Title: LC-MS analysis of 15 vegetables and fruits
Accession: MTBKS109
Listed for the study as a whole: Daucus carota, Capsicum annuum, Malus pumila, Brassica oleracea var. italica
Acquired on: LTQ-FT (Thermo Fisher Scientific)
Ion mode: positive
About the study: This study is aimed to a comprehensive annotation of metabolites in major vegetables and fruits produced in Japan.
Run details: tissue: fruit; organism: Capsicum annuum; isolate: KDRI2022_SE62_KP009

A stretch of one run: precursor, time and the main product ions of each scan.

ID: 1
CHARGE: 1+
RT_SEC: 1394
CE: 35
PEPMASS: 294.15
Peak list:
258.14; 6
276.08; 100

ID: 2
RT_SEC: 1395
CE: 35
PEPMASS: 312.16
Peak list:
132.01; 43
181.10; 5
266.95; 5
270.99; 5
294.01; 100
302.49; 8
303.16; 11
303.95; 4

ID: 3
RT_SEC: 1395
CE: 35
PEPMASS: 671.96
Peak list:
313.03; 29
315.33; 21
327.21; 11
380.80; 25
390.65; 27
408.41; 52
442.36; 12
450.91; 51
481.12; 17
523.08; 86
539.48; 11
567.01; 100
573.96; 12
605.19; 27
620.05; 24
638.51; 16
653.53; 60
654.30; 71

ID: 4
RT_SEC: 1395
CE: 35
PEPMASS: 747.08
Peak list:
329.19; 22
470.80; 23
564.19; 13
587.31; 13
621.97; 29
649.12; 100
682.86; 17
686.47; 35
726.21; 23
729.34; 85

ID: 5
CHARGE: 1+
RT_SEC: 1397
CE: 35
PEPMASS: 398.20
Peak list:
131.93; 100
251.06; 5
267.11; 11
380.03; 7

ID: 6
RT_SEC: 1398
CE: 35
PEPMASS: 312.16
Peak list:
132.00; 61
180.08; 4
271.09; 7
294.07; 100
294.84; 6
302.96; 14
303.81; 6

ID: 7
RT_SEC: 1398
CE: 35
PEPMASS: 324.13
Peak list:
132.01; 4
268.14; 100

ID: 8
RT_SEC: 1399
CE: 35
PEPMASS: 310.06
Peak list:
292.01; 100

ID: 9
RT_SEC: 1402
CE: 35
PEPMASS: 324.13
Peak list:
132.03; 6
268.13; 100
317.57; 6

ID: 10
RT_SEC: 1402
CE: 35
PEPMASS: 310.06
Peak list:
291.99; 100

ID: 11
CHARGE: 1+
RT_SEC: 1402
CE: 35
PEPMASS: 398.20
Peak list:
131.91; 100
133.03; 74
249.27; 4
250.10; 15
265.34; 6
268.07; 8
270.34; 4
302.72; 5
319.16; 6
338.95; 5
340.69; 4
364.51; 5
371.09; 13
380.99; 50
381.80; 14
389.99; 21
390.71; 7
391.72; 5

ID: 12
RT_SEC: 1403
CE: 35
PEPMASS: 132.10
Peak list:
85.86; 100

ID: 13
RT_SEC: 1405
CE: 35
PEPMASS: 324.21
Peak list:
131.99; 7
268.13; 100
317.67; 8

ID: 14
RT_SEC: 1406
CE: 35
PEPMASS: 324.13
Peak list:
132.04; 6
268.13; 100
317.73; 7

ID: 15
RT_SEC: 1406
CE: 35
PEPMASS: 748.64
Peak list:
288.17; 18
472.96; 65
552.11; 20
556.02; 21
556.78; 43
617.23; 33
628.09; 11
658.28; 100
689.68; 56
700.12; 57
702.51; 36
721.58; 99

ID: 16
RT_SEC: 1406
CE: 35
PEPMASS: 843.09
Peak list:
372.26; 40
511.29; 10
518.88; 50
605.17; 48
606.30; 45
650.71; 100
673.97; 36
709.67; 33
725.40; 77
745.37; 26
798.23; 27
805.78; 58
807.65; 50
824.50; 80
825.70; 61

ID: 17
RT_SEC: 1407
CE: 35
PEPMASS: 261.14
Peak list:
85.88; 27
129.90; 6
146.94; 10
147.92; 100
243.03; 13
244.11; 12

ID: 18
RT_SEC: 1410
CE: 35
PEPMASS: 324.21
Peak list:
132.05; 10
268.09; 100

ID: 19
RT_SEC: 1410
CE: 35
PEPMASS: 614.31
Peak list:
227.19; 7
323.23; 11
355.03; 41
356.24; 48
384.93; 6
438.27; 11
439.65; 17
483.42; 14
484.30; 13
485.21; 100
499.57; 17
515.91; 8
527.53; 6
547.81; 18
554.25; 12
578.33; 7
596.03; 41
596.69; 14

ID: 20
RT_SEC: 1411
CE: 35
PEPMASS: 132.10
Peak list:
85.86; 100

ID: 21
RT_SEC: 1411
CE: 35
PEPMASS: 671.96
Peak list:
263.15; 22
308.96; 22
327.45; 26
463.35; 68
468.14; 33
478.29; 25
491.80; 26
505.26; 68
539.96; 45
550.00; 31
567.22; 100
573.37; 28
574.38; 44
599.00; 22
605.51; 80
614.47; 23
627.23; 27
654.81; 30

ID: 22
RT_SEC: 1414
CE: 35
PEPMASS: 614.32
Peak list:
234.29; 11
305.14; 18
354.95; 45
356.05; 29
412.12; 12
422.63; 34
467.02; 14
483.24; 10
484.25; 28
485.31; 100
508.91; 12
523.84; 24
541.44; 13
562.16; 13
569.18; 19
594.26; 16
596.04; 37
596.89; 49

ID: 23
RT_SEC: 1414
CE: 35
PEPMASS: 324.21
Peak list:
131.94; 9
268.13; 100

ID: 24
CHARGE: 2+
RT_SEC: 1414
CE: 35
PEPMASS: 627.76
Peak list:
392.19; 6
407.35; 6
449.26; 65
488.61; 100
523.14; 10
546.57; 6
553.37; 7
554.70; 16
561.69; 64
609.59; 10
610.30; 8
652.33; 9
660.06; 8
674.14; 17
806.27; 11
814.51; 12
976.42; 14
1108.31; 5

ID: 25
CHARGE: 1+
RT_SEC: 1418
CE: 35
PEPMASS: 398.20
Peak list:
131.99; 100
165.99; 7
234.17; 5
249.05; 5
251.11; 20
266.99; 18
379.44; 8
380.21; 14

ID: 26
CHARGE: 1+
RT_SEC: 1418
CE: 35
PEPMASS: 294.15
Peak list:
276.09; 100

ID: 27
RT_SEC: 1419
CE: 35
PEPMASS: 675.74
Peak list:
228.24; 14
307.07; 23
406.09; 49
447.17; 21
534.04; 25
544.56; 32
560.81; 24
585.31; 45
586.64; 15
589.43; 40
594.83; 51
624.46; 50
627.37; 18
631.71; 17
639.20; 23
640.35; 16
648.09; 24
658.47; 100

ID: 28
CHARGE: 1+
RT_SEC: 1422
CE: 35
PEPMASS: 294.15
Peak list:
276.06; 100

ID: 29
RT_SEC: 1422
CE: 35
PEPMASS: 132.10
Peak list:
85.87; 100

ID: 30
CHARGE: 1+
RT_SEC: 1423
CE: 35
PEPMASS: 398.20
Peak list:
132.01; 100
166.00; 8
243.08; 5
248.93; 7
251.19; 14
267.20; 17
362.30; 8
380.19; 18
385.77; 5
